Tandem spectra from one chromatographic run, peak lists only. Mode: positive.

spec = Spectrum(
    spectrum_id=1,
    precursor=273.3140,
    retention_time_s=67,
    peak_mz=[143.9983,159.1246,165.0475,173.0627,174.9478,175.1328,199.0620,226.1073,227.0844,242.0304,243.1469,245.1073,252.8342,255.0236],
    RelativeIntensity=[221,283,150,327,311,221,147,157,418,228,215,570,144,1000]
)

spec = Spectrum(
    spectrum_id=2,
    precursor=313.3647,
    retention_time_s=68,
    peak_mz=[123.1449,131.0841,135.1196,171.0822,172.1780,175.0841,237.2404,239.0407,260.9593,278.2123,279.9755,294.2774,296.1689,297.0220],
    RelativeIntensity=[732,604,630,705,825,768,915,863,657,1000,774,632,882,959]
)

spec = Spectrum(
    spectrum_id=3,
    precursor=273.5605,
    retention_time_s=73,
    peak_mz=[159.1635,175.0510,187.0261,188.9280,198.9606,211.0373,227.0215,228.0219,231.0410,240.1468,242.0034,245.1544,255.0772,255.9908],
    RelativeIntensity=[177,264,67,163,61,83,123,57,81,58,1000,135,355,80]
)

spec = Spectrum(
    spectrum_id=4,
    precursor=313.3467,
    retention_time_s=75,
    peak_mz=[111.1360,123.1363,127.9904,145.0784,239.0465,241.0844,254.2086,258.9594,267.1473,271.1693,294.2161,295.0909,295.2472,296.3316],
    RelativeIntensity=[749,1000,603,470,767,722,608,402,390,385,744,994,630,468]
)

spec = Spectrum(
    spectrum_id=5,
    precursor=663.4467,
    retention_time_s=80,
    peak_mz=[334.1021,495.2169,496.2701,551.2431,551.4203,552.2516,602.1702,603.0081,607.3073,608.3315,617.1323,645.1532,645.4014,646.0685],
    RelativeIntensity=[73,199,287,817,184,276,74,94,1000,413,63,67,63,67]
)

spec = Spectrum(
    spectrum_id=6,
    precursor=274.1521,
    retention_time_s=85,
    peak_mz=[144.0336,175.0768,203.1776,217.1736,227.1223,229.1279,242.0457,245.1782,255.1390,256.0238],
    RelativeIntensity=[106,60,46,44,67,55,1000,68,102,160]
)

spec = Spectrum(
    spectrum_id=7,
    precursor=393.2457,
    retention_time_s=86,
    peak_mz=[148.9623,149.9758,159.1037,173.0200,195.0638,251.0754,260.9453,266.0822,267.1194,268.1403,269.0878,335.1682,352.1689,376.2748],
    RelativeIntensity=[296,221,251,350,252,222,281,310,288,1000,579,338,280,391]
)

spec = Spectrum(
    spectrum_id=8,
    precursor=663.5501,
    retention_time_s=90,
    peak_mz=[334.1919,495.2322,496.1806,551.2661,551.5320,552.2240,553.2135,607.2631,607.5863,607.7999,608.2179,609.2875,642.1789,646.3903],
    RelativeIntensity=[108,352,231,609,94,399,108,1000,113,105,237,102,81,86]
)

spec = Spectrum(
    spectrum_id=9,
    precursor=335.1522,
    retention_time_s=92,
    peak_mz=[211.9155,223.0105,224.0592,237.9952,250.9520,262.9592,273.9413,275.9604,280.0504,305.0229,315.1238,316.0936,317.1114,326.0541],
    RelativeIntensity=[445,631,397,704,339,363,481,467,366,383,614,1000,733,432]
)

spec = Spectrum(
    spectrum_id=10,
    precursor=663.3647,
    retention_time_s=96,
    peak_mz=[334.1792,495.1446,495.3793,496.2090,551.2770,552.2170,607.3050,608.2723,608.5079,617.9909,633.2319,644.0679,644.6489,646.4103],
    RelativeIntensity=[107,207,109,100,976,219,1000,451,125,69,87,144,129,78]
)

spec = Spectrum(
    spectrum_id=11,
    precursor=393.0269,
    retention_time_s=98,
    peak_mz=[148.9589,215.1020,250.9751,267.0871,268.1006,269.0466,279.0958,322.1967,334.9335,335.2172,357.3381,363.3313,371.7711,375.2706],
    RelativeIntensity=[259,103,129,441,1000,106,263,112,96,350,112,111,106,155]
)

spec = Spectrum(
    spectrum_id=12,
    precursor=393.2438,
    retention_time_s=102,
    peak_mz=[149.0173,257.0844,267.1717,268.1605,269.1506,335.2785,336.0544,353.0818,371.7646,374.1631,375.0392,375.3425,376.3225,377.2152],
    RelativeIntensity=[275,216,299,1000,583,493,175,194,259,194,377,169,188,410]
)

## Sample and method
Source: Fungi
Instrument: amaZon X
Preparation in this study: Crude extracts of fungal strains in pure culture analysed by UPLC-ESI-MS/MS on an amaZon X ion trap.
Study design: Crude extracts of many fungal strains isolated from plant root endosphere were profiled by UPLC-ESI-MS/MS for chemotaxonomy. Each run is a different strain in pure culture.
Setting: root endosphere isolate
Material: crude extract of pure fungal culture
Method: UPLC-ESI-MS/MS, amaZon X
Study: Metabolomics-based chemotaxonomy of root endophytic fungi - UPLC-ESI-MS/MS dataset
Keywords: Endophytes, Fungi
MassIVE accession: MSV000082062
